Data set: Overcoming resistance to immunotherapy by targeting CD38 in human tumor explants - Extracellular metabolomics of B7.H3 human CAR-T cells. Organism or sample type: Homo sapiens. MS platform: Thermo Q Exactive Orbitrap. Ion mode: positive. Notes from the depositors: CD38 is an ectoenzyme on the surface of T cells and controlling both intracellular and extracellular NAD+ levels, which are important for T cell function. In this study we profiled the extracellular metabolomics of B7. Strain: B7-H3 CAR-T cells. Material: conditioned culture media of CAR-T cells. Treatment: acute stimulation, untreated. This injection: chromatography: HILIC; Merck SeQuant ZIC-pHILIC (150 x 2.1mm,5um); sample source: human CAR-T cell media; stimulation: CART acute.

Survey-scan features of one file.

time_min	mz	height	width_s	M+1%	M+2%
2.20	220.043	6.9e5	7	-	-
2.20	279.159	5.5e5	127	-	-
2.20	237.149	4.8e5	8	-	-
2.20	249.087	4.7e5	25	-	-
2.20	235.133	4.5e5	9	-	-
2.20	198.149	4.4e5	6	-	-
2.22	73.076	3.7e6	6	-	-
2.22	239.139	3.7e6	14	11	-
2.22	202.087	3.6e6	7	13	-
2.22	98.071	2.7e6	7	-	-
2.22	200.146	1.5e6	12	-	-
2.22	261.131	1.4e6	7	-	-
2.22	97.076	1.1e6	7	-	-
2.22	566.136	9.3e5	9	40	-
2.22	284.133	9.0e5	6	-	-
2.22	291.134	6.6e5	14	-	-
2.22	261.122	5.2e5	50	-	-
2.24	215.139	2.2e6	28	-	-
2.24	124.063	1.0e6	18	-	-
2.24	162.076	7.1e5	13	-	-
2.24	476.093	7.0e5	9	-	-
2.24	247.119	5.2e5	16	-	-
2.26	260.140	1.8e6	13	-	-
2.26	358.207	1.3e6	10	-	-
2.26	274.201	7.8e5	12	-	-
2.26	220.108	6.5e5	16	-	-
2.26	271.165	5.7e5	15	-	-
2.26	128.107	5.5e5	81	-	-
2.26	217.098	4.2e5	10	-	-
2.28	158.081	6.0e5	13	-	-
2.28	194.085	5.5e5	12	-	-
2.28	175.119	5.1e5	50	-	-
2.28	172.116	4.7e5	126	-	-
2.30	195.077	3.1e6	22	10	-
2.30	274.092	1.2e6	13	-	-
2.30	234.078	9.5e5	32	-	-
2.30	537.152	7.5e5	46	-	-
2.30	133.076	7.2e5	27	-	-
2.30	341.171	5.9e5	17	-	-
2.30	215.085	5.6e5	15	-	-
2.30	145.076	5.2e5	9	-	-
2.32	279.098	7.0e5	24	-	-
2.34	166.050	9.5e5	15	-	-
2.34	227.139	7.9e5	43	-	-
2.34	200.056	7.2e5	12	-	-
2.34	186.113	7.1e5	43	-	-
2.36	140.082	3.5e6	5	-	-
2.36	122.071	2.7e6	5	-	-
2.36	110.071	2.5e6	5	-	-
2.36	151.098	2.4e6	6	-	-
2.36	217.105	2.3e6	14	-	-
2.36	154.098	1.9e6	5	-	-
2.36	126.066	1.7e6	6	-	-
2.36	136.087	1.7e6	5	-	-
2.36	179.093	1.7e6	7	-	-
2.36	132.102	1.6e6	83	-	-
2.36	159.092	1.6e6	12	-	-
2.36	125.082	1.5e6	5	-	-
2.36	163.098	1.4e6	5	-	-
2.36	128.082	1.4e6	6	-	-
2.36	138.066	1.4e6	5	-	-
2.36	170.093	1.4e6	7	-	-
2.36	155.093	1.4e6	7	-	-
2.36	193.109	1.4e6	7	-	-
2.36	101.071	1.3e6	5	-	-
2.36	167.093	1.2e6	5	-	-
2.36	113.071	1.2e6	5	-	-
2.36	283.030	1.2e6	24	-	-
2.36	149.082	1.2e6	5	-	-
2.36	165.077	1.1e6	9	-	-
2.36	123.067	1.1e6	7	-	-
2.36	117.066	9.8e5	6	-	-
2.36	153.102	8.4e5	18	-	-
2.36	211.046	7.7e5	18	-	-
2.36	165.114	7.6e5	3	-	-
2.36	138.103	7.6e5	8	-	-
2.36	232.119	6.9e5	7	-	-
2.36	115.087	6.6e5	3	-	-
2.36	144.113	6.3e5	6	-	-
2.36	169.061	6.0e5	17	-	-
2.36	270.109	5.1e5	17	-	-
2.36	133.086	4.7e5	17	-	-
2.36	174.113	4.7e5	36	-	-
2.38	98.071	3.6e6	3	-	-
2.38	250.119	3.5e6	25	-	-
2.38	73.076	2.5e6	6	-	-
2.38	206.093	1.4e6	17	-	-
2.38	213.098	1.4e6	27	-	-
2.38	142.061	1.1e6	7	-	-
2.38	97.076	1.1e6	9	-	-
2.38	181.097	9.2e5	14	-	-
2.38	212.149	8.8e5	15	-	-
2.38	241.082	7.3e5	27	-	-
2.38	169.125	5.1e5	9	-	-
2.38	274.129	4.9e5	17	-	-
2.39	139.087	1.7e6	14	-	-
2.39	149.024	9.9e5	147	-	-
2.39	138.079	5.4e5	14	-	-
2.39	196.097	5.1e5	25	-	-
2.39	384.129	4.9e5	24	-	-
2.39	167.073	4.6e5	9	-	-
2.39	146.060	4.3e5	24	-	-
2.41	141.066	3.9e6	13	8	-
2.41	144.048	1.1e6	12	-	-
2.41	269.139	5.6e5	38	-	-
2.41	314.124	5.3e5	16	-	-
2.41	167.088	5.1e5	12	-	-
2.41	169.140	4.8e5	12	-	-
2.43	267.145	2.6e6	21	-	-
2.43	121.076	2.1e6	14	-	-
2.43	260.059	7.6e5	27	-	-
2.43	85.040	6.5e5	15	-	-
2.43	201.076	5.5e5	12	-	-
2.43	120.068	5.2e5	15	-	-
2.43	173.129	5.0e5	18	-	-
2.45	199.072	6.6e5	18	-	-
2.45	109.040	5.3e5	12	-	-
2.45	124.076	4.9e5	16	-	-
2.47	251.122	4.5e5	23	-	-
2.49	127.039	3.9e6	10	6	-
2.49	151.123	2.0e6	16	11	-
2.49	198.053	2.0e6	12	-	-
2.49	199.097	1.2e6	20	-	-
2.49	136.063	9.8e5	13	-	-
2.49	150.075	5.8e5	17	-	-
2.49	170.131	5.2e5	16	-	-
2.49	182.030	4.5e5	10	-	-
2.49	142.050	4.4e5	13	-	-
2.51	122.071	3.8e6	5	-	-
2.51	101.071	3.7e6	5	-	-
2.51	154.098	3.6e6	5	-	-
2.51	97.076	3.4e6	5	-	-
2.51	136.087	3.3e6	5	-	-
2.51	179.093	3.0e6	3	-	-
2.51	155.093	2.8e6	6	-	-
2.51	125.107	2.7e6	16	-	-
2.51	156.077	2.7e6	5	-	-
2.51	163.098	2.5e6	5	-	-
2.51	193.109	2.4e6	5	-	-
2.51	152.082	2.4e6	5	-	-
2.51	128.082	2.3e6	5	-	-
2.51	138.066	2.3e6	12	-	-
2.51	170.093	2.3e6	5	-	-
2.51	167.093	2.3e6	6	-	-
2.51	126.066	2.2e6	5	-	-
2.51	181.109	2.2e6	5	-	-
2.51	117.066	2.1e6	5	-	-
2.51	125.082	2.1e6	5	-	-
2.51	139.098	2.1e6	6	-	-
2.51	109.076	2.0e6	12	-	-
2.51	113.071	2.0e6	5	-	-
2.51	114.066	1.8e6	5	-	-
2.51	169.109	1.8e6	6	-	-
2.51	194.104	1.8e6	8	-	-
2.51	149.082	1.7e6	5	-	-
2.51	127.087	1.7e6	5	-	-
2.51	141.077	1.7e6	9	-	-
2.51	175.098	1.6e6	7	-	-
2.51	115.087	1.6e6	7	-	-
2.51	168.113	1.6e6	5	-	-
2.51	220.119	1.5e6	9	-	-
2.51	123.067	1.5e6	7	-	-
2.51	197.104	1.5e6	7	-	-
2.51	142.098	1.4e6	8	-	-
2.51	126.103	1.4e6	9	-	-
2.51	164.093	1.4e6	7	-	-
2.51	150.103	1.4e6	6	-	-
2.51	158.093	1.4e6	5	-	-
2.51	165.077	1.4e6	5	-	-
2.51	138.103	1.3e6	5	-	-
2.51	164.082	1.3e6	5	-	-
2.51	206.104	1.3e6	7	-	-
2.51	145.097	1.3e6	5	-	-
2.51	111.092	1.3e6	5	-	-
2.51	191.093	1.3e6	5	-	-
2.51	165.114	1.2e6	6	-	-
2.51	184.108	1.2e6	6	-	-
2.51	141.102	1.2e6	16	-	-
2.51	153.077	1.2e6	6	-	-
2.51	177.114	1.2e6	7	-	-
2.51	148.087	1.2e6	6	-	-
2.51	182.093	1.2e6	8	-	-
2.51	205.109	1.2e6	5	-	-
2.51	168.078	1.2e6	9	-	-
2.51	176.093	1.2e6	8	-	-
2.51	232.119	1.1e6	7	-	-
2.51	99.055	1.1e6	5	-	-
2.51	85.076	1.1e6	6	-	-
2.51	218.103	1.0e6	5	-	-
2.51	178.097	9.5e5	5	-	-
2.51	161.082	9.2e5	5	-	-
2.51	129.066	8.8e5	5	-	-
2.51	196.108	8.5e5	5	-	-
2.51	130.098	8.4e5	7	-	-
2.51	204.124	8.3e5	7	-	-
2.51	180.113	8.2e5	6	-	-
2.51	150.066	7.7e5	5	-	-
2.51	188.093	7.6e5	6	-	-
2.51	134.071	7.6e5	6	-	-
2.51	135.067	7.1e5	7	-	-
2.51	219.124	6.7e5	6	-	-
2.51	89.071	6.7e5	7	-	-
2.51	194.092	6.2e5	13	-	-
2.51	203.103	5.9e5	12	-	-
2.51	169.126	5.6e5	15	-	-
2.51	123.092	5.3e5	13	-	-
2.51	237.135	5.2e5	5	-	-
2.51	147.077	5.2e5	6	-	-
2.51	192.113	5.0e5	23	-	-
2.51	243.134	4.7e5	46	-	-
2.51	218.139	4.5e5	27	-	-
2.51	304.139	4.5e5	21	-	-
2.51	173.137	4.5e5	29	-	-
2.51	198.088	4.4e5	7	-	-
2.53	154.050	6.5e5	23	-	-
2.53	167.076	5.7e5	8	-	-
2.53	169.128	4.5e5	13	-	-
2.55	222.053	1.9e6	13	-	-
2.55	264.108	1.1e6	21	-	-
2.57	213.124	1.7e6	39	-	-
2.57	188.128	7.1e5	37	-	-
2.57	162.066	6.5e5	13	-	-
2.57	175.087	6.4e5	15	-	-
2.57	236.103	5.7e5	28	-	-
2.57	220.082	5.4e5	15	-	-
2.57	182.081	5.3e5	19	-	-
2.59	98.071	3.0e6	5	-	-
2.59	73.076	2.7e6	5	-	-
2.59	186.076	2.2e6	15	10	-
2.59	228.087	1.7e6	29	13	-
2.59	260.186	1.2e6	32	-	-
2.59	101.071	1.1e6	5	-	-
2.59	138.092	7.3e5	14	-	-
2.59	157.072	5.7e5	20	-	-
2.59	243.106	5.5e5	15	-	-
2.59	112.112	5.3e5	69	-	-
2.61	197.092	1.3e6	39	-	-
2.61	169.076	5.1e5	14	-	-
2.61	325.085	5.0e5	29	-	-
2.61	271.043	4.3e5	12	-	-
2.63	127.050	1.6e6	24	-	-
2.63	130.086	9.0e5	17	-	-
2.63	323.106	8.2e5	27	-	-
2.63	239.049	5.3e5	39	-	-
2.63	113.035	5.0e5	12	-	-
2.63	243.088	5.0e5	17	-	-
2.65	76.039	1.7e6	22	-	-
2.65	116.017	6.3e5	12	-	-
2.65	107.060	4.9e5	40	-	-
2.65	247.108	4.8e5	22	-	-
2.66	168.123	2.1e6	15	-	-
2.66	183.113	1.4e6	43	-	-
2.68	89.060	7.8e5	14	-	-
2.68	95.060	7.7e5	24	-	-
2.68	208.097	7.6e5	35	-	-
2.68	147.055	7.6e5	12	-	-
2.68	110.060	6.3e5	21	-	-
2.68	137.107	5.2e5	20	-	-
2.68	230.066	4.3e5	14	-	-
2.70	182.045	6.4e5	25	-	-
2.72	137.082	2.3e6	6	-	-
2.72	251.103	1.3e6	23	-	-
2.72	179.093	9.2e5	8	-	-
2.72	256.082	7.3e5	19	-	-
2.72	206.103	7.1e5	17	-	-
2.72	223.119	4.6e5	7	-	-
2.74	211.108	3.4e6	17	10	-
2.74	98.071	3.1e6	10	-	-
2.74	202.108	2.4e6	27	-	-
2.74	73.076	2.4e6	9	-	-
2.74	85.076	2.1e6	6	-	-
2.74	185.129	1.3e6	19	-	-
2.74	101.071	1.2e6	9	-	-
2.74	298.097	1.2e6	17	-	-
2.74	146.045	1.1e6	10	-	-
2.74	103.087	9.9e5	10	-	-
2.74	266.114	8.2e5	21	-	-
2.74	139.050	8.0e5	32	-	-
2.74	194.093	6.3e5	15	-	-
2.74	198.076	6.0e5	30	-	-
2.74	200.092	5.4e5	19	-	-
2.74	142.098	5.0e5	13	-	-
2.74	156.059	4.9e5	14	-	-
2.74	87.055	4.1e5	12	-	-
2.76	183.077	2.2e6	20	13	-
2.76	153.066	1.4e6	19	-	-
2.76	199.144	1.3e6	17	-	-
2.76	170.093	8.6e5	7	-	-
2.76	193.109	8.1e5	10	-	-
2.76	178.109	6.1e5	7	-	-
2.76	126.103	5.9e5	10	-	-
2.76	164.093	5.3e5	9	-	-
2.76	138.103	5.2e5	8	-	-
2.76	258.080	4.4e5	37	-	-
2.76	102.066	4.4e5	10	-	-
2.76	144.113	4.0e5	15	-	-
2.78	215.103	2.7e6	17	10	-
2.78	228.048	7.9e5	16	-	-
2.78	283.093	7.3e5	16	-	-
2.80	170.045	2.3e6	21	8	-
2.82	154.098	3.9e6	15	8	-
2.82	181.109	1.7e6	15	-	-
2.82	161.071	1.2e6	14	-	-
2.82	182.093	1.1e6	28	-	-
2.82	203.184	5.0e5	21	-	-
2.84	206.066	1.2e6	12	-	-
2.84	139.039	8.9e5	12	-	-
2.86	85.076	2.2e6	6	-	-
2.86	188.056	1.7e6	17	-	-
2.86	187.060	1.1e6	20	-	-
2.86	280.102	5.1e5	39	-	-
2.86	221.092	4.8e5	19	-	-
2.86	210.076	4.3e5	25	-	-
2.88	202.180	3.3e6	20	-	-
2.88	190.098	3.3e6	16	12	-
2.88	138.055	2.1e6	22	-	-
2.88	225.087	1.8e6	28	-	-
2.88	111.092	8.6e5	14	-	-
2.88	273.108	6.3e5	22	-	-
2.88	174.022	5.4e5	15	-	-
2.88	130.050	4.7e5	13	-	-
2.90	158.118	3.0e6	15	8	-
2.90	137.082	1.4e6	5	-	-
2.90	268.129	7.1e5	35	-	-
2.90	262.129	5.4e5	42	-	-
2.90	162.103	4.7e5	19	-	-
2.90	252.108	4.4e5	15	-	-
2.92	152.048	5.4e5	83	-	-
2.93	128.051	2.7e6	8	-	-
2.93	157.061	2.2e6	16	-	-
2.93	74.060	1.6e6	14	-	-
2.93	100.076	1.5e6	31	-	-
2.93	118.065	1.4e6	23	-	-
2.93	120.066	8.7e5	6	-	-
2.93	127.055	7.2e5	8	-	-
2.93	239.103	5.7e5	50	-	-
2.93	279.091	5.6e5	16	-	-
2.93	172.006	5.4e5	16	-	-
2.95	180.066	2.4e6	22	-	-
2.95	123.050	2.3e6	5	-	-
2.95	201.124	7.0e5	34	-	-
2.95	343.096	4.3e5	30	-	-
2.97	227.066	3.4e6	19	10	-
2.97	146.060	2.4e6	13	16	-
2.97	297.154	4.6e5	27	-	-
2.99	101.071	2.6e6	5	-	-
2.99	226.108	1.4e6	32	-	-
2.99	117.066	1.1e6	13	-	-
2.99	115.087	9.8e5	10	-	-
2.99	145.097	8.4e5	5	-	-
2.99	89.071	7.8e5	5	-	-
2.99	235.119	7.6e5	20	-	-
2.99	85.076	7.5e5	8	-	-
2.99	123.040	7.0e5	9	-	-
2.99	237.135	6.8e5	15	-	-
2.99	244.082	6.1e5	24	-	-
2.99	229.272	5.8e5	29	-	-
2.99	120.048	5.6e5	12	-	-
2.99	244.095	5.6e5	16	-	-
2.99	447.120	4.7e5	43	-	-
2.99	116.082	4.7e5	5	-	-
3.01	123.059	3.1e6	12	-	-
3.01	123.020	1.1e6	14	-	-
3.01	187.054	9.7e5	20	-	-
3.01	123.063	7.6e5	12	-	-
3.01	157.035	6.4e5	8	-	-
3.01	284.124	4.8e5	36	-	-
3.05	119.061	2.4e6	12	-	-
3.05	135.085	1.2e6	15	-	-
3.05	80.049	7.5e5	12	-	-
3.05	74.097	6.1e5	23	-	-
3.05	224.030	5.9e5	7	-	-
3.05	202.144	4.1e5	27	-	-
3.05	278.114	4.1e5	36	-	-
3.07	137.082	3.5e6	6	-	-
3.07	228.269	2.9e6	27	-	-
3.07	110.071	2.5e6	5	-	-
3.07	201.087	2.0e6	21	14	34
3.07	122.072	2.0e6	7	12	-
3.07	151.098	1.7e6	6	-	-
3.07	164.082	1.6e6	16	-	-
3.07	314.181	1.5e6	35	-	-
3.07	179.093	1.4e6	6	-	-
3.07	139.098	1.4e6	7	-	-
3.07	180.077	1.2e6	12	-	-
3.07	168.113	1.1e6	5	-	-
3.07	193.109	1.0e6	6	-	-
3.07	158.154	9.7e5	131	-	-
3.07	155.093	9.4e5	13	-	-
3.07	126.103	9.3e5	6	-	-
3.07	208.108	9.0e5	24	-	-
3.07	170.093	8.9e5	7	-	-
3.07	150.103	8.2e5	7	-	-
3.07	131.082	7.8e5	10	-	-
3.07	138.103	7.7e5	10	-	-
3.07	168.077	7.4e5	6	-	-
3.07	207.088	7.4e5	8	-	-
3.07	151.087	7.2e5	9	-	-
3.07	209.104	6.6e5	9	-	-
3.07	194.104	6.6e5	12	-	-
